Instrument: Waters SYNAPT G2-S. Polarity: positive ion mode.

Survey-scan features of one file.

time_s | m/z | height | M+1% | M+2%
554 | 144.102 | 4.2e2 | - | -
554 | 181.071 | 4.0e2 | - | -
554 | 162.906 | 3.0e2 | - | -
558 | 677.474 | 9.7e2 | - | -
558 | 220.111 | 7.7e2 | - | -
558 | 623.371 | 4.9e2 | - | -
558 | 401.262 | 3.9e2 | - | -
558 | 283.263 | 3.9e2 | - | -
558 | 449.198 | 3.3e2 | - | -
558 | 313.161 | 3.1e2 | - | -
558 | 462.685 | 2.4e2 | - | -
562 | 333.276 | 1.1e3 | - | -
562 | 343.130 | 8.8e2 | - | -
562 | 114.066 | 7.9e2 | - | -
562 | 138.054 | 6.3e2 | - | -
562 | 623.468 | 3.5e2 | - | -
562 | 444.333 | 3.2e2 | - | -
562 | 371.161 | 2.8e2 | - | -
562 | 152.021 | 2.7e2 | - | -
562 | 358.744 | 2.1e2 | - | -
567 | 403.243 | 1.7e3 | - | -
567 | 236.167 | 1.2e3 | - | -
567 | 332.328 | 9.1e2 | 37 | -
567 | 233.074 | 5.6e2 | - | -
567 | 305.153 | 4.9e2 | - | -
567 | 622.468 | 4.8e2 | - | -
567 | 156.042 | 4.4e2 | - | -
567 | 309.203 | 4.2e2 | - | -
567 | 258.820 | 3.8e2 | - | -
567 | 365.104 | 3.8e2 | - | -
567 | 286.309 | 3.3e2 | - | -
567 | 377.209 | 2.7e2 | - | -
570 | 373.230 | 1.8e3 | - | -
570 | 319.259 | 1.1e3 | - | -
570 | 487.357 | 6.5e2 | - | -
570 | 329.227 | 6.3e2 | - | -
570 | 136.021 | 6.2e2 | - | -
570 | 343.072 | 6.2e2 | - | -
570 | 289.124 | 5.8e2 | - | -
570 | 595.341 | 5.3e2 | - | -
570 | 531.384 | 4.0e2 | - | -
570 | 395.239 | 3.9e2 | - | -
570 | 137.070 | 3.4e2 | - | -
570 | 357.112 | 2.7e2 | - | -
570 | 359.102 | 2.5e2 | - | -
570 | 445.168 | 2.1e2 | - | -
574 | 443.331 | 1.3e3 | - | -
574 | 326.377 | 8.6e2 | - | -
574 | 350.254 | 6.2e2 | - | -
574 | 427.241 | 5.8e2 | - | -
574 | 140.067 | 5.2e2 | - | -
574 | 399.246 | 4.4e2 | - | -
574 | 114.091 | 3.9e2 | - | -
574 | 241.176 | 3.8e2 | - | -
574 | 664.512 | 3.8e2 | - | -
574 | 151.096 | 3.5e2 | - | -
574 | 665.512 | 2.7e2 | - | -
574 | 323.183 | 2.5e2 | - | -
578 | 284.813 | 1.2e3 | - | -
578 | 360.242 | 1.1e3 | - | -
578 | 320.862 | 8.7e2 | - | -
578 | 425.286 | 8.1e2 | - | -
578 | 331.208 | 7.5e2 | - | -
578 | 224.028 | 5.8e2 | - | -
578 | 362.760 | 5.1e2 | - | -
578 | 242.847 | 3.8e2 | - | -
578 | 343.171 | 3.8e2 | - | -
578 | 347.130 | 3.4e2 | - | -
578 | 218.834 | 2.4e2 | - | -
578 | 208.143 | 2.0e2 | - | -
582 | 369.258 | 1.1e3 | - | -
582 | 282.280 | 1.1e3 | - | -
582 | 268.848 | 1.0e3 | - | -
582 | 230.247 | 1.0e3 | - | -
582 | 285.203 | 8.1e2 | - | -
582 | 271.186 | 8.0e2 | - | -
582 | 368.773 | 6.6e2 | - | -
582 | 300.786 | 6.1e2 | - | -
582 | 151.086 | 4.8e2 | - | -
582 | 313.234 | 4.6e2 | - | -
582 | 194.128 | 4.3e2 | - | -
582 | 193.131 | 3.9e2 | - | -
582 | 708.714 | 3.6e2 | - | -
582 | 346.786 | 3.3e2 | - | -
582 | 251.125 | 3.3e2 | - | -
582 | 201.110 | 3.3e2 | - | -
582 | 293.172 | 3.1e2 | - | -
582 | 201.862 | 3.0e2 | - | -
582 | 384.745 | 3.0e2 | - | -
582 | 153.068 | 3.0e2 | - | -
582 | 376.256 | 2.4e2 | - | -
587 | 261.108 | 1.6e3 | - | -
587 | 301.074 | 1.6e3 | - | -
587 | 273.093 | 1.4e3 | - | -
587 | 199.180 | 1.4e3 | - | -
587 | 383.274 | 1.4e3 | - | -
587 | 216.836 | 1.2e3 | - | -
587 | 201.072 | 1.1e3 | - | -
587 | 481.312 | 1.1e3 | - | -
587 | 282.220 | 1.1e3 | - | -
